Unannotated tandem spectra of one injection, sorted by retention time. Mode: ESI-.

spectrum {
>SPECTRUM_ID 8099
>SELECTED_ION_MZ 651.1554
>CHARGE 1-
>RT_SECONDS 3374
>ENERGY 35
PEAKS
636.386 : 2, 633.076 : 1, 621.267 : 1, 607.260 : 5, 605.192 : 2
431.250 : 16, 413.182 : 1, 399.164 : 100, 381.184 : 2, 377.377 : 4
299.151 : 12, 284.984 : 2, 272.152 : 3, 267.004 : 2, 237.092 : 6
}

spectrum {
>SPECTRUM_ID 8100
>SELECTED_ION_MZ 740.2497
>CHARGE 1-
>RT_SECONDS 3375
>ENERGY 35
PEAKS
722.256 : 42, 710.112 : 5, 704.306 : 12, 696.270 : 3, 692.255 : 6
686.472 : 2, 680.346 : 100, 678.487 : 2, 662.037 : 2, 660.259 : 6
656.214 : 1, 642.531 : 3, 640.330 : 3, 636.295 : 2, 622.240 : 4
618.297 : 2, 616.268 : 2, 606.190 : 1, 566.390 : 5, 564.168 : 39
562.711 : 5, 546.424 : 1, 534.093 : 3, 467.413 : 3, 435.179 : 2
433.206 : 1, 417.229 : 2, 404.382 : 2, 395.381 : 1, 386.740 : 1
383.194 : 1, 371.328 : 1, 355.304 : 3, 308.062 : 11, 272.153 : 8
254.108 : 6
}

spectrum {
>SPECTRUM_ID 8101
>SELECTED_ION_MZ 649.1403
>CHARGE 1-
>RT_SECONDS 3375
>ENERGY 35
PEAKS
629.993 : 6, 613.418 : 5, 612.480 : 2, 607.389 : 3, 605.352 : 100
604.273 : 5, 603.549 : 3, 602.694 : 3, 587.508 : 2, 586.274 : 2
581.458 : 3, 559.083 : 3, 547.216 : 4, 546.347 : 4, 545.202 : 4
512.661 : 8, 511.331 : 3, 499.392 : 2, 486.473 : 2, 480.755 : 3
478.444 : 3, 476.345 : 3, 473.140 : 5, 458.463 : 6, 456.984 : 3
454.008 : 3, 443.276 : 10, 439.081 : 4, 429.372 : 3, 379.232 : 2
371.274 : 2, 359.434 : 3, 313.057 : 2, 286.928 : 2, 272.176 : 3
271.096 : 4
}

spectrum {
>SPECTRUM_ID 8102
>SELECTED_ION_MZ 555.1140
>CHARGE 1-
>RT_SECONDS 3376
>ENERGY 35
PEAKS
537.375 : 2, 534.464 : 1, 511.241 : 1, 469.254 : 1, 467.057 : 1
379.164 : 27, 360.923 : 24, 326.086 : 1, 317.166 : 3, 273.150 : 4
245.159 : 9, 229.111 : 8, 227.009 : 2, 223.984 : 1, 214.248 : 2
193.016 : 100
}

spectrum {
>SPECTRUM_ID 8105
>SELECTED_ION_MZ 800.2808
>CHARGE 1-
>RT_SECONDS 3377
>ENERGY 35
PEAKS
782.376 : 100, 781.634 : 23, 778.767 : 2, 764.340 : 15, 763.253 : 3
756.424 : 8, 755.455 : 4, 746.387 : 7, 738.365 : 5, 728.339 : 3
725.348 : 3, 720.654 : 2, 702.226 : 2, 671.477 : 23, 670.849 : 7
653.228 : 2, 602.321 : 4, 584.257 : 3, 542.121 : 12, 522.077 : 3
506.289 : 28, 488.160 : 20, 470.286 : 7, 452.276 : 8, 444.310 : 2
434.351 : 3, 426.292 : 2, 408.233 : 5, 390.188 : 5, 383.254 : 3
377.176 : 13, 341.268 : 5, 323.182 : 6, 308.141 : 3, 290.204 : 6
254.225 : 2
}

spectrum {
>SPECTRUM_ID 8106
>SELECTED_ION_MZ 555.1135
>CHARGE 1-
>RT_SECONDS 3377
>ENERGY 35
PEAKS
540.567 : 1, 537.253 : 8, 511.173 : 3, 510.454 : 2, 509.061 : 2
473.329 : 4, 467.553 : 1, 425.946 : 2, 379.169 : 30, 360.982 : 31
329.040 : 1, 317.178 : 4, 281.298 : 1, 272.930 : 7, 270.924 : 1
258.003 : 1, 255.120 : 2, 245.151 : 10, 229.199 : 8, 214.269 : 1
193.022 : 100, 185.107 : 1
}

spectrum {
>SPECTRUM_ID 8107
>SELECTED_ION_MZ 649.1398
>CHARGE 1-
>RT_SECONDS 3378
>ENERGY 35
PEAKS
634.637 : 1, 632.713 : 2, 631.436 : 17, 630.118 : 8, 625.994 : 3
621.287 : 3, 613.103 : 4, 611.476 : 2, 606.891 : 2, 605.238 : 100
603.410 : 7, 589.373 : 1, 587.292 : 2, 577.404 : 8, 573.271 : 3
560.417 : 4, 547.415 : 2, 546.178 : 9, 545.385 : 1, 537.990 : 4
533.560 : 1, 525.683 : 1, 514.542 : 2, 513.518 : 2, 503.227 : 7
487.396 : 3, 481.141 : 3, 470.275 : 4, 457.471 : 3, 430.953 : 1
419.439 : 1, 401.980 : 1, 393.280 : 4, 392.145 : 1, 349.335 : 3
226.075 : 1
}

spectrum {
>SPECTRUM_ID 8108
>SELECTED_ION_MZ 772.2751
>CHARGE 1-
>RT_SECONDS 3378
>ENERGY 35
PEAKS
754.189 : 67, 742.322 : 17, 740.161 : 100, 736.150 : 35, 728.487 : 20
727.640 : 16, 724.402 : 10, 722.222 : 33, 710.252 : 10, 704.303 : 5
696.398 : 8, 692.563 : 4, 680.074 : 8, 665.596 : 4, 662.325 : 5
654.043 : 3, 652.360 : 4, 643.598 : 4, 634.268 : 20, 633.181 : 14
606.234 : 5, 596.256 : 24, 592.256 : 5, 588.337 : 9, 587.545 : 7
584.016 : 4, 499.251 : 6, 463.332 : 5, 459.338 : 3, 437.285 : 15
387.287 : 5, 337.362 : 5, 308.230 : 56, 307.306 : 8, 272.128 : 22
254.264 : 6
}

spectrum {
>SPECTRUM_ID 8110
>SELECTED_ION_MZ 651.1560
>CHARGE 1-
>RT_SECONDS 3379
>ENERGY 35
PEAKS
636.198 : 1, 621.238 : 1, 607.273 : 1, 606.420 : 2, 431.283 : 18
399.222 : 100, 377.354 : 4, 341.135 : 1, 327.163 : 1, 299.064 : 11
285.238 : 3, 272.090 : 1, 267.133 : 1, 251.219 : 1, 237.003 : 4
222.158 : 2
}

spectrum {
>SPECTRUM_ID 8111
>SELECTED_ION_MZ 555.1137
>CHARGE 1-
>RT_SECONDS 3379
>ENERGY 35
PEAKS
537.686 : 2, 511.255 : 2, 510.292 : 1, 493.033 : 1, 389.209 : 1
379.123 : 34, 361.088 : 26, 360.347 : 7, 324.895 : 2, 316.992 : 4
273.181 : 2, 244.741 : 1, 229.079 : 6, 214.063 : 2, 192.990 : 100
185.158 : 1, 178.070 : 1, 167.069 : 2
}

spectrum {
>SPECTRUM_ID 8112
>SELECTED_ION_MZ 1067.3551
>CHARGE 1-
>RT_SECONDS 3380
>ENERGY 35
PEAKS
1049.368 : 19, 1037.444 : 100, 1019.401 : 2, 1007.541 : 2, 887.455 : 4
871.676 : 1, 857.237 : 2, 827.562 : 1, 709.230 : 15, 691.370 : 4
679.369 : 12, 647.481 : 2, 564.943 : 2, 547.361 : 1, 535.253 : 4
529.245 : 1, 517.192 : 2
}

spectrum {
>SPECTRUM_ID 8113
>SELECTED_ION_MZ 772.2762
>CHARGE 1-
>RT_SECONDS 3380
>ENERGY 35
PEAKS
754.162 : 51, 750.302 : 9, 744.524 : 4, 742.179 : 9, 740.217 : 100
736.310 : 28, 728.092 : 26, 727.256 : 4, 724.420 : 6, 722.177 : 45
710.264 : 16, 704.367 : 9, 685.976 : 4, 680.146 : 15, 654.386 : 10
634.381 : 19, 633.422 : 12, 606.407 : 5, 605.741 : 5, 588.309 : 16
587.239 : 12, 563.458 : 4, 545.621 : 6, 529.225 : 4, 499.391 : 8
466.938 : 6, 463.391 : 8, 457.760 : 5, 437.368 : 6, 431.194 : 7
405.282 : 12, 398.740 : 4, 375.205 : 8, 314.930 : 5, 308.112 : 69
306.039 : 4
}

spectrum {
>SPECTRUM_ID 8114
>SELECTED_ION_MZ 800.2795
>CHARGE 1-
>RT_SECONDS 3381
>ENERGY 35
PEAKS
782.394 : 100, 781.592 : 21, 764.442 : 12, 756.409 : 14, 755.383 : 5
748.286 : 2, 746.432 : 6, 738.311 : 6, 725.334 : 4, 720.761 : 2
713.387 : 3, 671.381 : 22, 653.399 : 4, 648.447 : 2, 611.060 : 4
576.582 : 3, 542.327 : 7, 524.256 : 5, 522.083 : 3, 506.349 : 23
504.406 : 2, 489.233 : 4, 488.099 : 11, 486.001 : 3, 470.129 : 9
453.286 : 4, 452.232 : 9, 444.278 : 3, 426.140 : 2, 418.722 : 3
408.216 : 7, 399.454 : 3, 390.351 : 2, 377.112 : 11, 341.169 : 3
290.080 : 8
}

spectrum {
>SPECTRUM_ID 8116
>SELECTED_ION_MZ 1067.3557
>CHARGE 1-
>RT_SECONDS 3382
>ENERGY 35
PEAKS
1049.320 : 17, 1037.400 : 100, 1007.328 : 3, 887.320 : 4, 871.309 : 1
857.356 : 2, 855.354 : 1, 709.339 : 18, 691.281 : 4, 679.288 : 15
649.218 : 1, 647.373 : 2, 547.279 : 2, 535.438 : 1, 529.212 : 1
516.995 : 1, 315.117 : 2
}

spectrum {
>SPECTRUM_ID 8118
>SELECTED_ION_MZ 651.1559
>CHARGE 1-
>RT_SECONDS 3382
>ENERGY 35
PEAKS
634.220 : 2, 633.490 : 3, 630.463 : 2, 629.385 : 3, 617.566 : 2
607.311 : 3, 605.981 : 1, 582.857 : 2, 577.592 : 1, 559.833 : 1
517.427 : 2, 475.251 : 1, 432.196 : 9, 431.215 : 18, 400.206 : 59
399.141 : 100, 395.143 : 2, 300.112 : 4, 299.242 : 14, 286.291 : 1
267.269 : 1, 238.028 : 3, 237.001 : 9, 223.120 : 1, 222.035 : 1
207.064 : 1
}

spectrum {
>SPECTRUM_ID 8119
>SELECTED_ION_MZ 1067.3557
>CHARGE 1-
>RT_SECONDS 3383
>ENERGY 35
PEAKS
1050.411 : 21, 1049.410 : 17, 1038.410 : 100, 1037.383 : 87, 1020.394 : 2
1019.550 : 1, 1008.340 : 3, 1007.243 : 1, 906.263 : 2, 888.419 : 4
887.340 : 2, 872.571 : 2, 871.412 : 1, 858.383 : 3, 826.980 : 1
818.492 : 2, 817.050 : 2, 710.235 : 11, 709.247 : 18, 692.276 : 6
691.331 : 5, 680.373 : 10, 679.220 : 15, 677.128 : 2, 647.988 : 1
619.448 : 1, 536.396 : 4, 535.351 : 2, 529.225 : 1, 459.077 : 1
369.336 : 1, 339.123 : 2, 328.175 : 1, 315.036 : 1
}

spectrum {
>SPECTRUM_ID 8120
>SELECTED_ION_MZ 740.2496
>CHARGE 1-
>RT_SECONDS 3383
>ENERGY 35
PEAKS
727.085 : 9, 723.339 : 97, 711.461 : 5, 705.405 : 22, 704.763 : 12
697.468 : 8, 694.858 : 17, 681.115 : 45, 679.395 : 5, 654.290 : 5
651.161 : 10, 641.206 : 7, 624.023 : 6, 591.130 : 6, 587.467 : 5
579.347 : 11, 565.303 : 19, 563.084 : 28, 545.374 : 100, 542.338 : 6
533.502 : 7, 496.553 : 9, 479.267 : 9, 468.427 : 6, 467.170 : 5
465.099 : 7, 463.495 : 6, 431.775 : 8, 418.344 : 12, 417.255 : 8
403.158 : 12, 399.328 : 6, 395.075 : 12, 338.258 : 6, 309.171 : 27
308.115 : 29
}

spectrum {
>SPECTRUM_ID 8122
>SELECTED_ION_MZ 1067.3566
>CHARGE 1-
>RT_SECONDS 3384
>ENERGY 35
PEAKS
1049.425 : 21, 1037.384 : 100, 1019.542 : 1, 1007.382 : 3, 887.364 : 2
857.017 : 1, 817.201 : 1, 709.313 : 14, 691.341 : 6, 679.271 : 15
647.276 : 2, 547.206 : 1, 535.356 : 2, 315.237 : 1
}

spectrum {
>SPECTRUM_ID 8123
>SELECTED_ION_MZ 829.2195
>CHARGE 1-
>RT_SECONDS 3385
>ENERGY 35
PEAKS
810.870 : 7, 801.606 : 5, 798.152 : 9, 796.042 : 3, 792.891 : 6
785.873 : 4, 785.207 : 100, 774.492 : 7, 771.535 : 6, 769.401 : 9
767.307 : 4, 766.418 : 8, 741.238 : 10, 727.417 : 5, 705.135 : 3
682.445 : 2, 679.029 : 7, 663.347 : 3, 653.317 : 14, 651.506 : 3
642.632 : 4, 635.046 : 4, 630.236 : 2, 608.001 : 2, 606.330 : 5
593.612 : 3, 576.069 : 4, 532.343 : 3, 513.127 : 5, 484.385 : 2
473.432 : 12, 436.135 : 4, 426.686 : 5, 412.281 : 7, 380.215 : 2
321.152 : 5
}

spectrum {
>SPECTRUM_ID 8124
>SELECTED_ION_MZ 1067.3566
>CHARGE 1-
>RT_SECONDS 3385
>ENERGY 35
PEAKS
1050.410 : 21, 1049.286 : 3, 1038.368 : 100, 1037.458 : 20, 1008.483 : 2
888.245 : 3, 858.454 : 2, 818.078 : 2, 710.381 : 12, 709.259 : 8
692.430 : 3, 691.311 : 3, 680.338 : 13, 679.414 : 10, 677.287 : 1
650.591 : 1, 592.458 : 1, 535.295 : 2, 339.986 : 2, 339.149 : 1
315.061 : 1
}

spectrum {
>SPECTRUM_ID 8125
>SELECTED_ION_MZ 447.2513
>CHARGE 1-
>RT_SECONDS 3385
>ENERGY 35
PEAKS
279.260 : 100, 185.093 : 1
}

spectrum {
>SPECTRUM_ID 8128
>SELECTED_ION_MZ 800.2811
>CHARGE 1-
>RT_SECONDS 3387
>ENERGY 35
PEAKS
782.516 : 63, 781.626 : 32, 764.515 : 19, 763.883 : 10, 756.227 : 6
755.473 : 6, 746.318 : 25, 702.230 : 6, 671.346 : 14, 624.394 : 3
542.236 : 21, 524.203 : 3, 507.225 : 7, 506.228 : 100, 489.320 : 4
488.301 : 35, 470.285 : 14, 462.281 : 4, 453.288 : 3, 452.131 : 11
444.179 : 7, 434.284 : 4, 426.192 : 4, 419.084 : 4, 408.165 : 4
390.297 : 4, 383.291 : 6, 377.159 : 24, 359.227 : 6, 341.252 : 3
323.222 : 7, 308.218 : 8, 293.352 : 4, 290.024 : 9, 279.255 : 3
254.105 : 8
}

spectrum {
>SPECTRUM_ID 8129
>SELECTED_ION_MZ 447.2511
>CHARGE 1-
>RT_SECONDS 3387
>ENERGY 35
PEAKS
279.264 : 100
}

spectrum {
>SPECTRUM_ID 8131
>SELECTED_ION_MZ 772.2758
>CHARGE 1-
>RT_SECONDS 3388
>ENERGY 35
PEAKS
755.403 : 20, 745.823 : 3, 741.337 : 100, 740.693 : 12, 737.347 : 26
729.393 : 17, 723.860 : 5, 723.122 : 50, 719.312 : 4, 711.206 : 15
705.270 : 10, 697.487 : 16, 693.293 : 6, 681.178 : 29, 679.418 : 5
667.269 : 3, 664.343 : 4, 661.115 : 3, 655.332 : 3, 617.299 : 5
598.342 : 3, 597.409 : 8, 596.432 : 4, 589.086 : 4, 545.085 : 4
511.213 : 3, 500.280 : 5, 443.204 : 4, 432.338 : 12, 431.516 : 6
430.814 : 10, 423.062 : 4, 309.198 : 34, 308.109 : 86, 272.150 : 14
254.300 : 7
}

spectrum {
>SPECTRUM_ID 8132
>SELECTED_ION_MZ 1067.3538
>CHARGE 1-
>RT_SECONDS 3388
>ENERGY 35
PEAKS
1050.280 : 15, 1038.341 : 100, 1037.220 : 18, 1008.385 : 2, 888.538 : 1
872.199 : 2, 860.110 : 1, 844.457 : 1, 710.335 : 9, 709.168 : 8
692.378 : 3, 691.336 : 1, 680.252 : 6, 679.331 : 11, 662.253 : 2
647.415 : 2, 547.512 : 1, 536.536 : 1, 386.289 : 1, 340.373 : 1
}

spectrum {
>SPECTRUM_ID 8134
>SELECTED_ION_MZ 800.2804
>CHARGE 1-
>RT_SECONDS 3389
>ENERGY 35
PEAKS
783.320 : 15, 782.293 : 41, 765.354 : 10, 764.308 : 18, 756.871 : 3
747.307 : 5, 746.407 : 12, 703.486 : 3, 672.346 : 3, 671.291 : 11
543.296 : 4, 542.205 : 23, 524.182 : 4, 507.243 : 27, 506.189 : 100
489.236 : 7, 488.195 : 42, 471.284 : 3, 470.173 : 13, 462.357 : 3
453.141 : 3, 452.185 : 9, 444.315 : 7, 434.265 : 4, 419.095 : 5
408.083 : 4, 390.172 : 4, 378.185 : 7, 377.138 : 33, 359.239 : 2
341.212 : 5, 324.301 : 3, 323.114 : 6, 308.254 : 6, 290.033 : 8
254.130 : 8
}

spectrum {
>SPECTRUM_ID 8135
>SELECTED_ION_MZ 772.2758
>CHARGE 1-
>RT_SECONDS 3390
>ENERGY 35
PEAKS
755.250 : 13, 750.569 : 3, 742.261 : 4, 741.279 : 100, 740.366 : 15
737.183 : 2, 729.414 : 6, 725.302 : 4, 723.449 : 21, 722.831 : 8
711.207 : 8, 705.390 : 7, 697.359 : 6, 689.503 : 2, 681.279 : 24
680.374 : 6, 678.999 : 4, 677.110 : 2, 655.121 : 2, 635.296 : 3
619.275 : 2, 597.256 : 4, 589.376 : 3, 549.272 : 2, 500.322 : 3
464.229 : 7, 432.353 : 6, 431.105 : 5, 418.924 : 2, 414.292 : 2
405.206 : 2, 382.366 : 2, 309.127 : 31, 308.110 : 50, 290.176 : 6
273.117 : 2
}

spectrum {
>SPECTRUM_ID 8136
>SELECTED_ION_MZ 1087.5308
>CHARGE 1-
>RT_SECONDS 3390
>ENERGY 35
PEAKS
955.686 : 3, 925.519 : 100, 793.652 : 3, 775.517 : 2, 757.600 : 3
745.610 : 4, 731.668 : 5, 595.436 : 3, 569.499 : 3, 551.602 : 4
549.522 : 8, 537.511 : 3, 523.488 : 5, 455.538 : 4, 453.283 : 1
}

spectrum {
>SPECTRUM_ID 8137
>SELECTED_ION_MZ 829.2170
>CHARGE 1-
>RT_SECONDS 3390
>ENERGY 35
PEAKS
819.373 : 5, 811.480 : 33, 810.643 : 16, 807.719 : 8, 806.854 : 12
805.515 : 5, 798.177 : 8, 797.372 : 15, 796.174 : 5, 785.362 : 100
784.023 : 8, 783.189 : 33, 774.556 : 6, 771.348 : 5, 765.405 : 5
763.934 : 22, 761.900 : 5, 754.044 : 5, 744.579 : 10, 730.371 : 24
683.230 : 6, 667.157 : 5, 635.486 : 4, 596.505 : 6, 563.089 : 10
546.392 : 5, 545.196 : 33, 527.436 : 5, 493.939 : 18, 487.291 : 6
485.245 : 6, 470.720 : 7, 454.229 : 24, 436.357 : 10, 375.128 : 6
305.139 : 11
}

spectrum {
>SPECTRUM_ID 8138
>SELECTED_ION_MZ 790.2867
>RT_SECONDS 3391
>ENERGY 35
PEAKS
772.475 : 22, 771.790 : 71, 770.256 : 9, 768.127 : 30, 758.116 : 77
754.536 : 19, 746.468 : 63, 745.540 : 58, 744.015 : 27, 740.214 : 29
736.142 : 8, 730.184 : 9, 727.687 : 17, 701.765 : 8, 700.326 : 20
696.879 : 21, 693.994 : 8, 683.136 : 13, 680.462 : 13, 672.425 : 12
650.258 : 9, 622.340 : 19, 614.275 : 100, 612.522 : 38, 593.285 : 9
582.099 : 64, 569.938 : 32, 510.265 : 9, 502.453 : 20, 494.187 : 16
484.192 : 10, 448.177 : 8, 408.164 : 10, 323.951 : 8, 307.997 : 48
306.168 : 30
}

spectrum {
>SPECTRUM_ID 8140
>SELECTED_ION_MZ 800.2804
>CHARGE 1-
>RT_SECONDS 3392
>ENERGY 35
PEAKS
783.316 : 14, 782.305 : 40, 765.462 : 5, 764.363 : 16, 747.469 : 5
746.365 : 16, 702.400 : 3, 672.319 : 3, 671.263 : 11, 543.279 : 4
542.211 : 18, 524.198 : 7, 507.276 : 16, 506.210 : 100, 489.164 : 8
488.214 : 38, 471.268 : 3, 470.169 : 12, 462.265 : 4, 452.201 : 11
444.215 : 7, 434.125 : 3, 419.254 : 6, 408.257 : 5, 390.212 : 3
383.303 : 3, 378.274 : 4, 377.179 : 36, 359.052 : 4, 341.208 : 3
323.159 : 8, 308.213 : 6, 293.294 : 3, 290.139 : 5, 272.166 : 3
254.071 : 6
}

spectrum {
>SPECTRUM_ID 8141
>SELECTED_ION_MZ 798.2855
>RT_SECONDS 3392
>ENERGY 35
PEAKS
780.330 : 79, 779.531 : 16, 764.306 : 19, 762.384 : 18, 754.322 : 19
753.302 : 50, 746.351 : 14, 744.304 : 12, 718.412 : 9, 700.476 : 7
669.225 : 22, 540.311 : 26, 522.318 : 11, 506.272 : 100, 504.198 : 83
488.242 : 38, 486.187 : 39, 470.278 : 25, 468.219 : 8, 462.307 : 6
452.201 : 23, 444.051 : 7, 442.208 : 6, 434.302 : 7, 426.244 : 5
408.315 : 5, 383.089 : 5, 377.295 : 28, 375.203 : 31, 351.072 : 5
341.229 : 8, 323.202 : 15, 308.090 : 7, 306.128 : 6, 288.146 : 5
254.173 : 13
}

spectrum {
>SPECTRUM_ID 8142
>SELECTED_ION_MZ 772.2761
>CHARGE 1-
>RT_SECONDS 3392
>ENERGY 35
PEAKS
755.766 : 2, 755.115 : 11, 741.915 : 3, 741.101 : 100, 737.339 : 13
729.426 : 9, 728.341 : 2, 725.360 : 3, 723.292 : 23, 713.250 : 2
711.244 : 5, 705.350 : 9, 702.356 : 2, 697.374 : 7, 681.319 : 17
680.259 : 2, 679.585 : 2, 655.273 : 4, 654.363 : 2, 621.138 : 2
596.261 : 4, 582.500 : 2, 581.447 : 3, 565.476 : 2, 499.149 : 2
432.180 : 5, 431.324 : 3, 370.659 : 3, 309.161 : 31, 308.064 : 60
291.135 : 2, 273.181 : 2, 272.189 : 3, 270.166 : 2, 255.070 : 3
254.222 : 6
}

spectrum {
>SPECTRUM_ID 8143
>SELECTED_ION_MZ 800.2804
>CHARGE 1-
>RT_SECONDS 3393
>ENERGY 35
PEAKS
784.312 : 61, 783.259 : 64, 766.302 : 25, 765.295 : 36, 748.283 : 17
747.278 : 30, 673.300 : 13, 672.487 : 12, 544.239 : 10, 543.205 : 28
542.170 : 30, 525.114 : 6, 508.236 : 40, 507.218 : 100, 506.190 : 94
490.308 : 16, 489.231 : 59, 488.155 : 37, 472.309 : 7, 471.290 : 9
470.290 : 6, 454.365 : 7, 453.293 : 12, 452.123 : 8, 445.328 : 6
444.405 : 8, 379.179 : 8, 378.231 : 29, 377.158 : 39, 341.179 : 7
324.229 : 5, 323.192 : 8, 308.224 : 7, 290.137 : 7, 255.056 : 6
254.080 : 11
}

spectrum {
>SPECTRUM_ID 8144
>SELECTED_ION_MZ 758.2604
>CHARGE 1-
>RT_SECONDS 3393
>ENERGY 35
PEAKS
740.339 : 78, 739.737 : 2, 722.224 : 29, 714.583 : 2, 713.811 : 3
710.408 : 3, 704.226 : 1, 698.327 : 1, 696.401 : 2, 678.452 : 6
652.577 : 2, 648.506 : 1, 640.284 : 2, 634.208 : 2, 622.332 : 2
620.294 : 2, 616.221 : 2, 596.440 : 2, 582.250 : 100, 564.451 : 1
560.190 : 1, 502.287 : 4, 485.105 : 1, 451.369 : 6, 449.529 : 2
427.297 : 3, 405.289 : 2, 403.299 : 1, 371.336 : 2, 355.415 : 2
341.290 : 2, 340.302 : 1, 308.118 : 11, 306.127 : 13, 290.313 : 2
272.216 : 6
}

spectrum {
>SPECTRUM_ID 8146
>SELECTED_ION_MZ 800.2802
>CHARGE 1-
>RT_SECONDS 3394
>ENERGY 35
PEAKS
783.405 : 15, 782.325 : 45, 765.491 : 6, 764.372 : 17, 747.344 : 6
746.328 : 12, 672.253 : 3, 671.302 : 11, 635.369 : 2, 543.209 : 4
542.102 : 19, 524.171 : 6, 507.259 : 22, 506.196 : 100, 489.268 : 9
488.220 : 36, 471.278 : 2, 470.242 : 12, 462.288 : 3, 453.252 : 3
452.227 : 10, 444.218 : 8, 426.230 : 3, 419.319 : 5, 408.309 : 4
390.209 : 2, 383.248 : 3, 378.267 : 6, 377.146 : 35, 359.257 : 2
341.185 : 3, 323.193 : 8, 308.095 : 7, 293.284 : 3, 289.972 : 7
254.082 : 4
}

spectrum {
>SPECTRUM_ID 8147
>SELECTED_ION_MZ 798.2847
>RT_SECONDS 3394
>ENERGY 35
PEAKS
780.392 : 68, 779.761 : 23, 764.390 : 15, 762.356 : 23, 754.515 : 9
753.390 : 30, 746.438 : 15, 744.346 : 17, 700.449 : 8, 675.186 : 6
669.262 : 28, 540.182 : 43, 522.235 : 9, 506.280 : 100, 505.579 : 10
504.300 : 99, 488.177 : 50, 486.172 : 31, 470.298 : 21, 468.264 : 6
462.402 : 6, 452.215 : 24, 444.166 : 8, 442.236 : 7, 419.332 : 6
417.148 : 7, 408.290 : 14, 390.274 : 7, 377.280 : 35, 375.234 : 38
341.248 : 11, 323.185 : 18, 308.137 : 6, 290.078 : 7, 288.082 : 7
254.088 : 14
}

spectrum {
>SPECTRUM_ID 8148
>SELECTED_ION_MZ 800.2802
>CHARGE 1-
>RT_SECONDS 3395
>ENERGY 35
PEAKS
784.330 : 64, 783.425 : 43, 766.454 : 31, 765.400 : 17, 748.382 : 31
747.252 : 12, 673.276 : 20, 672.233 : 14, 544.279 : 15, 543.319 : 20
542.280 : 27, 508.259 : 80, 507.238 : 100, 506.267 : 95, 490.218 : 19
489.193 : 27, 488.202 : 29, 472.253 : 14, 471.200 : 17, 470.187 : 12
454.226 : 9, 453.275 : 15, 452.356 : 8, 445.110 : 6, 435.249 : 7
427.333 : 8, 420.266 : 8, 379.188 : 15, 378.273 : 24, 377.187 : 34
342.253 : 7, 324.154 : 8, 323.154 : 9, 308.201 : 9, 290.134 : 10
254.032 : 11
}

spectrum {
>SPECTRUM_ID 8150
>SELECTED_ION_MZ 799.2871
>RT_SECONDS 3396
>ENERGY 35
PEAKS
781.455 : 35, 780.327 : 79, 765.314 : 8, 764.392 : 13, 763.406 : 10
762.297 : 15, 754.438 : 7, 746.391 : 16, 745.340 : 7, 744.385 : 13
736.311 : 5, 669.337 : 19, 541.205 : 6, 540.216 : 41, 522.312 : 13
507.234 : 13, 506.241 : 85, 505.428 : 25, 504.258 : 100, 488.410 : 25
487.707 : 14, 486.195 : 34, 470.182 : 24, 452.231 : 21, 444.356 : 6
442.235 : 8, 419.217 : 5, 390.164 : 7, 378.294 : 7, 377.258 : 28
376.380 : 8, 375.196 : 34, 341.274 : 8, 323.170 : 15, 288.046 : 8
254.110 : 10
}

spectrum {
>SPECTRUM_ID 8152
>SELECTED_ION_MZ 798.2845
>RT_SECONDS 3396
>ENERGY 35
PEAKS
780.303 : 82, 764.331 : 11, 762.294 : 17, 754.429 : 7, 753.635 : 6
746.331 : 22, 744.369 : 15, 702.326 : 5, 700.550 : 5, 669.339 : 15
540.300 : 39, 522.077 : 10, 506.304 : 100, 504.229 : 86, 488.214 : 31
486.250 : 29, 470.311 : 25, 468.184 : 5, 460.394 : 5, 452.234 : 24
444.339 : 5, 442.178 : 10, 434.259 : 7, 426.351 : 7, 417.026 : 6
408.294 : 7, 390.280 : 8, 383.118 : 5, 377.181 : 31, 375.267 : 31
341.177 : 10, 323.228 : 13, 308.034 : 7, 290.147 : 7, 288.141 : 6
254.037 : 15
}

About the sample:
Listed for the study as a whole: Petroselinum crispum, blank sample
MS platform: LTQ-FT (Thermo Fisher Scientific)
Run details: tissue: root; treatment: cultivation shelf grown, 34S labeled; cultivar: Paramount; organism: Petroselinum crispum
Project: LC-MS analysis of parsley
